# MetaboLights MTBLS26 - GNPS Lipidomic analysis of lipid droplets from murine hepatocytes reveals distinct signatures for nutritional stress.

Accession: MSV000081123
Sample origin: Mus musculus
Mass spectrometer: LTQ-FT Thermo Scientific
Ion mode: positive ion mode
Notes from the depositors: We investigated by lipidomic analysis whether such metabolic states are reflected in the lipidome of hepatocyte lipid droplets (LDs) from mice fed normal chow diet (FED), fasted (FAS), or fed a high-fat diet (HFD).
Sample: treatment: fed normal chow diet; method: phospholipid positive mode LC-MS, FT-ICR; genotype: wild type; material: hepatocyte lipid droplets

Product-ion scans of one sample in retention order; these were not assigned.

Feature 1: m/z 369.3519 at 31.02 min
#ProductMz	Rel. Int. %
135.0367	68
146.9890	52
161.0344	70
203.0515	47
233.2120	58
243.0859	88
257.1184	53
259.1761	54
287.1151	46
350.8466	100

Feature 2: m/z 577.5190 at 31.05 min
#ProductMz	Rel. Int. %
149.0219	13
151.1020	9
221.0664	12
239.1335	28
247.1812	25
265.1755	100
313.2342	35
508.7611	72
530.8576	11
558.7991	26

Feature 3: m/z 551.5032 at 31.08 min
#ProductMz	Rel. Int. %
137.0937	12
221.1879	15
239.1383	78
468.7681	13
482.9062	100
483.8313	18
490.7398	28
504.8618	32
506.9514	11
532.7958	87

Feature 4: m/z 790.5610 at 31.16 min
#ProductMz	Rel. Int. %
502.9377	7
517.0161	14
605.4079	64
646.7012	48
660.7232	100
661.7696	9
674.6917	6
722.6432	10
744.7676	20
772.0480	6

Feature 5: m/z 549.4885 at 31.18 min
#ProductMz	Rel. Int. %
219.1666	34
237.2682	100
265.2576	34
313.2937	80
386.9149	95
404.9361	28
480.7629	67
488.8813	42
502.8323	47
530.9070	64

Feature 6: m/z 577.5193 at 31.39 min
#ProductMz	Rel. Int. %
149.0829	8
151.0562	9
221.2196	10
239.1044	30
247.2054	26
265.1835	100
313.2096	32
321.2110	12
503.3925	17
530.8885	8

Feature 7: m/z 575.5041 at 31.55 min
#ProductMz	Rel. Int. %
135.0680	27
263.2338	38
265.2327	32
313.2964	97
319.2108	100
339.1982	72
501.4319	34
506.9146	57
528.9114	39
556.8805	30

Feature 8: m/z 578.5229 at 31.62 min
#ProductMz	Rel. Int. %
135.1432	16
239.0363	39
247.2848	20
265.1578	100
266.2528	81
313.3229	25
314.3463	23
321.2998	18
504.4619	22
531.9975	18

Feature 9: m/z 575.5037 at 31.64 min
#ProductMz	Rel. Int. %
219.2496	25
237.1978	61
263.2989	46
265.2462	65
313.2311	81
319.1846	100
339.3197	59
506.9601	38
529.0283	34
556.7797	66

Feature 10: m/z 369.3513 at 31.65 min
#ProductMz	Rel. Int. %
135.0693	44
147.0266	72
161.0453	78
175.1618	46
203.1321	59
233.1535	67
243.1349	100
257.1010	62
259.2660	59
287.1638	60

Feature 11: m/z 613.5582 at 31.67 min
#ProductMz	Rel. Int. %
314.2262	23
339.2246	19
340.3523	31
356.1036	28
357.0658	29
358.0160	45
468.9618	16
544.8969	100
545.8897	24
596.3475	32

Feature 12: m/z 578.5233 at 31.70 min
#ProductMz	Rel. Int. %
135.0644	14
165.1105	14
239.0033	30
240.0852	25
248.3108	43
265.2062	100
266.3036	61
448.8828	21
504.6554	19
532.0474	37

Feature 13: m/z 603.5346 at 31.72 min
#ProductMz	Rel. Int. %
245.2163	7
247.2164	25
265.1758	100
321.2064	14
339.3111	17
440.8019	13
535.0002	12
556.9630	22
558.7266	16
584.7514	18

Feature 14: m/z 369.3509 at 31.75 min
#ProductMz	Rel. Int. %
135.0108	62
147.1071	56
161.0393	56
203.0714	52
233.1373	70
243.1044	100
257.1403	41
259.2133	55
287.2225	49
327.0469	45

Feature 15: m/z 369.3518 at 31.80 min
#ProductMz	Rel. Int. %
135.0229	57
147.0256	68
149.0156	44
161.0234	76
203.0399	62
233.2233	55
243.1900	100
257.1438	52
287.1335	49
327.1512	47

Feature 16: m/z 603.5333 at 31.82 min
#ProductMz	Rel. Int. %
247.2741	24
265.2356	100
321.3560	13
339.3028	28
440.8383	10
488.9047	8
534.8740	11
556.8229	12
558.6572	9
584.7533	10

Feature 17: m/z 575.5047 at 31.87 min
#ProductMz	Rel. Int. %
149.1416	31
219.2532	31
237.2379	54
263.2478	49
265.2285	67
313.2416	100
319.3272	73
339.3058	69
506.8623	36
557.1031	33

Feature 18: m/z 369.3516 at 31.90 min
#ProductMz	Rel. Int. %
135.1160	73
147.0172	86
161.1361	87
189.1460	58
203.0977	58
233.1705	91
243.1642	100
257.1783	58
281.1095	65
287.1993	66

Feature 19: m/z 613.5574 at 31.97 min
#ProductMz	Rel. Int. %
314.3721	31
340.3572	31
355.0719	21
356.0718	85
357.0881	75
358.0772	63
544.8422	100
578.4277	57
595.0788	23
596.4562	53

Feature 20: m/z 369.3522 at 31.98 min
#ProductMz	Rel. Int. %
135.0023	86
147.0982	66
161.0308	74
189.0649	52
203.1784	48
233.2031	63
243.1440	100
273.1728	51
287.2484	66
327.1118	59

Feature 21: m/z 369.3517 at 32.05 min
#ProductMz	Rel. Int. %
134.9851	60
147.0837	67
161.0314	78
189.1956	54
203.1953	52
233.1900	69
243.2506	100
257.1650	64
259.2385	49
327.1177	48

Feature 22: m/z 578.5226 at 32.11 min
#ProductMz	Rel. Int. %
151.1516	17
240.2133	21
247.2600	33
265.2169	99
266.2485	100
313.3134	27
314.2845	26
322.3864	21
504.4331	14
559.7785	14

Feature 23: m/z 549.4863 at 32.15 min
#ProductMz	Rel. Int. %
135.0535	25
219.1270	27
237.2255	100
239.1051	72
265.2847	42
313.3015	96
475.5032	24
502.8654	24
530.8977	26
531.9718	21

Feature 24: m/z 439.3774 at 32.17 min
#ProductMz	Rel. Int. %
109.1053	22
123.1162	39
127.0945	100
137.1391	10
239.1736	67
292.7162	13
370.9266	24
392.8216	24
394.7387	10
420.8799	33

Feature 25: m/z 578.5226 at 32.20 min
#ProductMz	Rel. Int. %
221.1716	25
239.2239	38
247.2978	40
248.2837	45
265.1397	100
266.2141	91
313.2714	33
314.3275	34
321.3601	19
531.8468	26

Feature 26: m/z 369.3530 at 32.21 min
#ProductMz	Rel. Int. %
135.0488	60
147.0027	61
161.1292	74
189.1049	60
203.0829	63
233.1303	81
243.2575	100
257.2458	70
281.0739	62
287.2624	59

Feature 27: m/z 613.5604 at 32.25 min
#ProductMz	Rel. Int. %
314.3601	88
340.1860	55
355.1254	24
356.1165	60
357.1329	87
357.9808	39
544.9052	40
566.8398	27
578.4157	100
596.4130	33

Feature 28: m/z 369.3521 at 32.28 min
#ProductMz	Rel. Int. %
134.9890	88
147.0810	65
161.0327	90
203.2245	73
215.1399	50
233.1861	92
243.2475	100
259.2490	55
287.2754	64
327.0494	57

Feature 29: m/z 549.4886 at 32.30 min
#ProductMz	Rel. Int. %
137.1398	21
219.2288	51
237.1673	100
239.1123	21
265.2838	28
295.1924	16
313.2767	76
335.9205	28
475.2076	23
503.1218	21

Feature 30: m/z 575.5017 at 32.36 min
#ProductMz	Rel. Int. %
163.1515	29
237.2555	48
239.0780	21
245.1474	21
263.2304	37
265.2378	34
311.3726	22
313.2832	70
319.2305	100
339.3602	69

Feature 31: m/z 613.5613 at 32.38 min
#ProductMz	Rel. Int. %
313.3813	85
339.3254	38
340.1870	33
355.0347	77
355.9535	79
357.0660	85
358.0987	100
545.8656	52
578.4042	54
596.3270	68

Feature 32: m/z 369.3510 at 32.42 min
#ProductMz	Rel. Int. %
135.1099	75
146.9931	57
161.1391	75
203.0957	55
229.1622	43
233.1511	75
243.1136	100
281.0327	62
287.2834	43
327.0172	56

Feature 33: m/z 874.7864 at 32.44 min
#ProductMz	Rel. Int. %
313.2538	3
575.5438	90
577.4199	59
601.4451	100
603.4373	27
605.5021	2
839.7718	3
857.1153	13
857.6495	57

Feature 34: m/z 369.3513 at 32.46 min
#ProductMz	Rel. Int. %
135.0874	70
147.1288	56
161.0539	77
233.1095	74
243.1063	100
257.1790	66
259.2365	59
281.0381	69
287.2157	61
327.0058	61

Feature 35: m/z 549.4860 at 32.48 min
#ProductMz	Rel. Int. %
173.2218	29
219.1931	47
237.1609	96
265.2958	53
313.3333	100
461.0808	22
463.9117	24
502.8247	30
503.8832	28
531.6799	28

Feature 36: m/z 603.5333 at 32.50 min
#ProductMz	Rel. Int. %
144.9619	5
165.0943	5
247.2207	21
265.2481	100
321.3733	26
339.1837	65
529.5344	17
534.8591	20
543.6751	6
580.0493	5

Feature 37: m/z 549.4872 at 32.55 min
#ProductMz	Rel. Int. %
137.0533	8
219.1602	34
237.2026	49
239.2539	30
265.2988	21
292.2206	6
313.2326	100
433.0505	6
504.8551	6
530.6595	12

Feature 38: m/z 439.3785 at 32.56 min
#ProductMz	Rel. Int. %
109.0659	65
123.0454	30
127.0570	82
137.0849	19
221.1149	20
239.1852	100
278.8118	10
392.9403	21
395.2182	12
420.9657	16

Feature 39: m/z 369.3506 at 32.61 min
#ProductMz	Rel. Int. %
135.0567	68
147.0094	77
161.1382	73
233.1528	81
243.1161	100
257.1349	56
259.2564	60
281.0757	52
287.2789	51
327.0591	53

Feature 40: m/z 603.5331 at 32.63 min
#ProductMz	Rel. Int. %
149.0093	10
247.2827	29
265.1725	100
339.2850	38
529.6382	8
543.6765	10
556.8905	13
582.1760	7
584.7761	10
585.4681	11

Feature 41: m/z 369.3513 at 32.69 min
#ProductMz	Rel. Int. %
135.0116	89
147.0004	62
161.0132	92
189.1644	59
203.0536	57
233.1501	72
243.1443	100
257.2025	68
259.1109	68
327.0430	60

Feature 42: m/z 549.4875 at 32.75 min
#ProductMz	Rel. Int. %
137.1009	20
149.1369	22
219.1643	24
237.2068	100
239.2202	20
247.2488	19
265.2748	46
313.3447	65
480.8288	35
531.7030	31

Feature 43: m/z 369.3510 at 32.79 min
#ProductMz	Rel. Int. %
135.0606	66
146.9990	58
161.1314	65
189.0538	51
203.0583	60
233.2082	72
243.2006	100
257.2576	50
259.2664	65
327.0465	50

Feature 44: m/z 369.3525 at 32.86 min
#ProductMz	Rel. Int. %
135.0294	71
147.0899	62
161.0977	95
203.2187	77
233.1496	64
243.1557	100
257.2100	66
259.2444	69
281.0850	60
327.0947	73

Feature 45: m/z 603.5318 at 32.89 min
#ProductMz	Rel. Int. %
150.8994	6
163.1328	5
247.2757	14
265.2431	100
339.3438	22
513.0959	5
529.5228	11
536.3878	7
557.0757	7
585.0015	16

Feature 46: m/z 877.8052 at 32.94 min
#ProductMz	Rel. Int. %
577.4706	57
578.4577	100
603.5215	24
604.5720	57
860.6487	31

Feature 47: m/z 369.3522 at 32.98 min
#ProductMz	Rel. Int. %
135.0989	58
147.0085	68
161.0253	61
203.1587	47
233.2101	76
243.1182	100
257.2584	49
281.0291	56
287.2758	67
327.0439	63

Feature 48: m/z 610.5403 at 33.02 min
#ProductMz	Rel. Int. %
221.0823	4
267.0246	6
281.0178	11
311.3437	4
313.2498	9
337.3112	4
354.9690	100
371.1061	3
575.5457	13
593.4512	4

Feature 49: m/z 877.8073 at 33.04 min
#ProductMz	Rel. Int. %
577.3976	53
578.4099	100
579.7650	5
603.3689	26
604.4533	55
860.5664	23

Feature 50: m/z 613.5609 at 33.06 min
#ProductMz	Rel. Int. %
313.3804	40
314.1791	57
339.1466	41
340.3018	53
356.1290	41
357.0785	100
358.1133	49
578.5218	44
594.9249	32
595.5495	42

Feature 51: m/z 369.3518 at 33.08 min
#ProductMz	Rel. Int. %
135.0002	85
147.1091	65
161.0519	90
203.2291	52
229.1658	52
233.2402	63
243.2131	100
273.2987	47
280.9498	61
287.2323	56

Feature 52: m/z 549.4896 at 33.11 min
#ProductMz	Rel. Int. %
135.0937	47
219.0192	22
237.2416	78
239.2401	28
265.0908	16
313.2589	100
480.9019	21
502.8017	28
530.7234	21
531.2713	43

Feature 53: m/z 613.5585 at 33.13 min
#ProductMz	Rel. Int. %
313.2479	50
314.3827	47
340.3439	53
356.1024	50
357.0998	89
358.0573	100
552.8566	40
578.5268	53
595.6841	29
596.3475	57

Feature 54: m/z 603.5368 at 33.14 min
#ProductMz	Rel. Int. %
149.1393	9
151.1887	5
247.2507	19
263.1896	5
265.1911	100
321.3521	9
339.2491	32
529.4925	7
556.6497	5
584.9459	18

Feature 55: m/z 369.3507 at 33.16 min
#ProductMz	Rel. Int. %
135.1171	44
161.1365	62
175.1530	43
203.1932	55
233.1944	66
243.2171	100
257.2186	56
280.9344	43
287.2026	44
327.0724	46

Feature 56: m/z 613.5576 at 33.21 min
#ProductMz	Rel. Int. %
314.3043	70
339.4202	34
340.2190	77
355.0495	21
356.0690	52
357.0104	91
358.1140	73
578.5159	100
595.5856	46
596.4821	50

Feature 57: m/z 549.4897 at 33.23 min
#ProductMz	Rel. Int. %
135.0476	19
237.2423	100
239.1973	16
265.2704	15
313.1936	92
388.9315	19
480.8371	15
481.9136	18
502.8665	21
530.8141	18

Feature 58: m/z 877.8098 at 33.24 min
#ProductMz	Rel. Int. %
577.4269	65
578.4925	100
580.4107	2
603.4278	38
604.5671	49
831.5923	2
860.6575	38

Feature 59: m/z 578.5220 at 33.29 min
#ProductMz	Rel. Int. %
221.1970	18
239.1357	38
247.1479	25
248.2578	19
265.2545	100
266.2661	100
313.2785	41
314.1757	22
322.3095	19
504.4713	29

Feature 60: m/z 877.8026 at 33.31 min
#ProductMz	Rel. Int. %
577.4026	44
578.4432	100
580.7295	2
603.4305	29
604.5771	47
859.8579	5
860.6113	22

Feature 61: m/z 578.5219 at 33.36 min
#ProductMz	Rel. Int. %
135.1702	15
239.0802	22
248.2859	18
265.1968	88
266.1805	100
313.3701	23
314.3135	30
322.3017	13
504.5127	37
559.7551	17

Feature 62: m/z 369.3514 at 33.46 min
#ProductMz	Rel. Int. %
135.0964	85
146.9836	57
161.1214	68
203.1805	54
233.2213	60
243.1462	100
257.2890	60
259.1383	63
287.2941	63
327.0468	69

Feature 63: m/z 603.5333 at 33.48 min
#ProductMz	Rel. Int. %
148.9966	7
177.0387	11
247.2136	29
265.2564	100
321.2574	14
339.3117	50
529.4825	21
556.8651	12
585.3627	17
594.3174	8

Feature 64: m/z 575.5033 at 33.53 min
#ProductMz	Rel. Int. %
135.0770	45
149.0297	40
237.1829	49
263.2631	54
265.3154	57
301.3695	28
313.3278	100
319.1839	99
339.3253	84
501.4908	26

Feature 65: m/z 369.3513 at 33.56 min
#ProductMz	Rel. Int. %
135.0885	58
147.0852	49
161.0201	64
189.1599	54
233.1310	45
243.2452	100
257.1675	45
259.1664	48
281.0786	59
287.1969	55

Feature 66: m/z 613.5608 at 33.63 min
#ProductMz	Rel. Int. %
313.2900	30
314.3353	49
340.2206	38
355.0467	32
356.0940	42
357.0885	100
358.1025	80
578.4061	29
596.2008	71
606.3027	41

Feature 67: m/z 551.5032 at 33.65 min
#ProductMz	Rel. Int. %
136.9729	22
150.9612	13
179.0440	19
239.1673	100
313.3690	10
389.7767	11
410.2647	13
482.7353	17
504.7847	16
542.2202	11

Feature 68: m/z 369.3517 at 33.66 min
#ProductMz	Rel. Int. %
135.0001	63
147.0939	53
149.1201	59
161.1838	60
233.1911	53
243.2380	100
259.2649	48
281.1052	54
287.2320	48
327.1459	69

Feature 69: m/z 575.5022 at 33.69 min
#ProductMz	Rel. Int. %
149.0984	23
219.1847	19
237.1862	24
239.2128	21
263.1689	43
265.1734	55
311.2141	19
313.2682	91
319.2959	100
339.4015	64

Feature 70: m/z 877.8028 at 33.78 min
#ProductMz	Rel. Int. %
577.4281	61
578.5107	100
580.2881	2
603.5075	26
604.5745	55
860.6357	21

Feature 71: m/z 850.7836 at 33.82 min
#ProductMz	Rel. Int. %
550.0881	2
551.5184	28
576.6499	5
577.4329	100
578.7974	5
790.9969	2
833.1605	4
833.7237	10

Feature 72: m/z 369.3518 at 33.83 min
#ProductMz	Rel. Int. %
135.0957	72
147.0124	56
161.0151	68
233.2081	60
243.1117	100
257.2757	61
259.2519	38
281.0770	54
287.2557	52
327.0838	46

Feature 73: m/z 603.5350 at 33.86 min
#ProductMz	Rel. Int. %
163.1333	10
247.1745	32
265.2244	100
321.3688	14
339.3424	37
529.5920	11
535.1030	6
535.8248	8
556.8275	13
584.8208	10

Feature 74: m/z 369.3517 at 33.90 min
#ProductMz	Rel. Int. %
135.1148	60
147.0081	71
161.1447	48
233.1142	68
243.1005	100
259.2005	54
281.0850	59
287.2368	44
327.0730	47
328.0447	44

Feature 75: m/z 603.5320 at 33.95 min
#ProductMz	Rel. Int. %
149.0849	7
163.0836	13
165.1616	7
247.2805	10
265.1910	100
321.3695	16
339.2899	29
529.5424	14
534.8571	12
556.8414	13

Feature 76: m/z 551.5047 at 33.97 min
#ProductMz	Rel. Int. %
239.0708	100
297.3636	3
379.0063	10
390.7681	7
482.7296	12
504.8695	6
505.8130	12
506.7273	3
508.9577	5
533.6088	15

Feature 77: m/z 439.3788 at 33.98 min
#ProductMz	Rel. Int. %
109.1073	30
122.9566	17
127.0670	100
137.0977	18
239.1620	70
370.8642	11
384.3786	12
415.0005	10
420.8367	31
421.3589	18

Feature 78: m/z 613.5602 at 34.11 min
#ProductMz	Rel. Int. %
313.3520	51
314.3748	56
340.3365	24
341.2761	30
355.0817	30
356.0264	67
357.0967	44
358.1320	100
578.4832	61
596.0323	49

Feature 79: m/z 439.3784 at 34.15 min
#ProductMz	Rel. Int. %
109.0452	34
123.1118	21
127.0784	95
221.0980	11
239.1511	100
355.0329	13
393.0556	16
394.6840	12
395.2868	13
420.9923	16

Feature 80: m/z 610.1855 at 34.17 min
#ProductMz	Rel. Int. %
221.0867	10
267.0029	12
281.0804	13
354.9749	100
371.1385	3
583.7438	2
591.5581	4

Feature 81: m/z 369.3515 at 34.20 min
#ProductMz	Rel. Int. %
135.1024	72
147.0974	60
161.1566	67
189.0532	56
203.2337	48
233.0786	76
243.2364	100
287.2761	48
327.1347	55
328.0900	47

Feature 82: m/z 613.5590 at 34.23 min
#ProductMz	Rel. Int. %
313.3605	55
314.2768	30
340.2397	50
355.0054	50
356.0880	100
357.0910	99
358.0352	90
545.7138	31
578.4832	55
596.4150	53

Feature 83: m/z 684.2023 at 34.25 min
#ProductMz	Rel. Int. %
250.9687	3
341.0450	29
354.9844	22
383.4223	3
409.3608	8
410.3208	15
428.9140	100
444.8955	3
578.4838	10
666.3336	13

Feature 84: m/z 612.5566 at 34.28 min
#ProductMz	Rel. Int. %
281.0605	9
313.2947	63
339.3370	54
354.9612	54
355.9914	42
357.0748	100
372.9371	8
577.4820	41
594.9919	30
595.6185	18

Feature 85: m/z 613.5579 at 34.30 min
#ProductMz	Rel. Int. %
314.3210	26
340.3323	32
355.0479	36
356.1547	28
357.0993	79
358.1445	72
544.8298	22
578.6243	100
595.8105	31
596.5590	53

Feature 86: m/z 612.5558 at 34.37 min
#ProductMz	Rel. Int. %
266.7996	6
280.9548	7
313.2904	66
339.2311	68
341.3968	19
355.0919	41
356.0857	37
356.9781	100
577.4993	61
595.1735	69

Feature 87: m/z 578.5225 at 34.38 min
#ProductMz	Rel. Int. %
135.1042	21
220.9645	19
239.1067	33
240.0572	25
247.2492	22
248.3028	27
265.2943	100
266.2929	85
314.3485	20
504.4709	25

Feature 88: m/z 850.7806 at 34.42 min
#ProductMz	Rel. Int. %
550.6562	7
551.4348	35
576.5434	6
577.4913	100
579.3926	7
604.4612	3
790.9057	3
833.5645	14

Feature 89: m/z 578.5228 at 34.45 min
#ProductMz	Rel. Int. %
149.1199	14
239.1040	22
247.3083	44
265.2465	100
266.2585	57
313.2725	27
314.2070	25
356.0858	14
416.0602	15
504.3968	13

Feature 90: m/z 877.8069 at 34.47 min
#ProductMz	Rel. Int. %
577.4283	55
578.4286	100
603.4661	26
604.4953	66
809.4048	2
860.5694	26

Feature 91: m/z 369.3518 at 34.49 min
#ProductMz	Rel. Int. %
135.0663	83
147.0698	63
161.0950	96
203.1373	75
233.1581	73
243.1198	100
257.2137	77
259.1596	76
280.9600	66
327.0585	62

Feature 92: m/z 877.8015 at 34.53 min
#ProductMz	Rel. Int. %
577.5571	66
578.4665	100
580.5363	3
603.4079	25
604.5247	67
831.6430	3
860.5060	25

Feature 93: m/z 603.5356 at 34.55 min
#ProductMz	Rel. Int. %
227.0793	8
247.1640	29
265.2369	100
303.0510	6
321.3226	21
339.3989	97
456.9483	6
529.6617	24
556.9075	14
585.5238	29

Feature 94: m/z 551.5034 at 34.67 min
#ProductMz	Rel. Int. %
137.1317	25
239.0852	100
245.1880	14
297.2317	6
390.9585	6
402.0909	4
464.6750	8
504.9568	35
532.6334	10
533.5413	10

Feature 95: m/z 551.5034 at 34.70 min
#ProductMz	Rel. Int. %
239.1218	100
295.2710	14
297.3154	12
325.2313	10
347.0000	5
403.9091	5
475.9429	11
482.6815	13
483.7273	4
508.4221	10

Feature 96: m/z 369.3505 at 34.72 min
#ProductMz	Rel. Int. %
135.0754	57
147.0674	65
161.0305	74
189.1562	61
233.1604	66
243.1529	100
257.2460	55
259.2640	72
281.0486	79
287.2348	62

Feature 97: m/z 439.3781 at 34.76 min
#ProductMz	Rel. Int. %
109.0938	34
123.0953	17
127.0485	100
137.1545	27
151.0441	9
234.9562	8
239.0661	38
365.8148	10
379.0591	14
421.4813	20

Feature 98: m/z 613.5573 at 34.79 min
#ProductMz	Rel. Int. %
269.0378	22
313.2909	45
314.2435	36
340.2599	31
355.0727	44
356.0185	81
357.0000	100
358.1489	67
578.5366	76
596.0128	42

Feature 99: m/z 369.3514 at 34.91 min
#ProductMz	Rel. Int. %
135.0834	81
147.0733	78
161.0459	53
203.1905	62
233.1018	71
243.2059	100
259.2807	48
280.9850	74
287.2595	60
327.1207	65

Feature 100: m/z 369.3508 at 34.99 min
#ProductMz	Rel. Int. %
134.9739	68
146.9657	66
161.1265	82
203.1903	53
233.1834	62
243.2042	100
257.1607	54
259.2144	57
281.0641	51
287.2470	61

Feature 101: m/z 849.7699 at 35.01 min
#ProductMz	Rel. Int. %
549.6130	15
550.4246	37
551.6392	7
552.5292	13
575.4928	32
576.4117	100
577.4940	37
578.5594	50
604.3721	12
687.9129	8
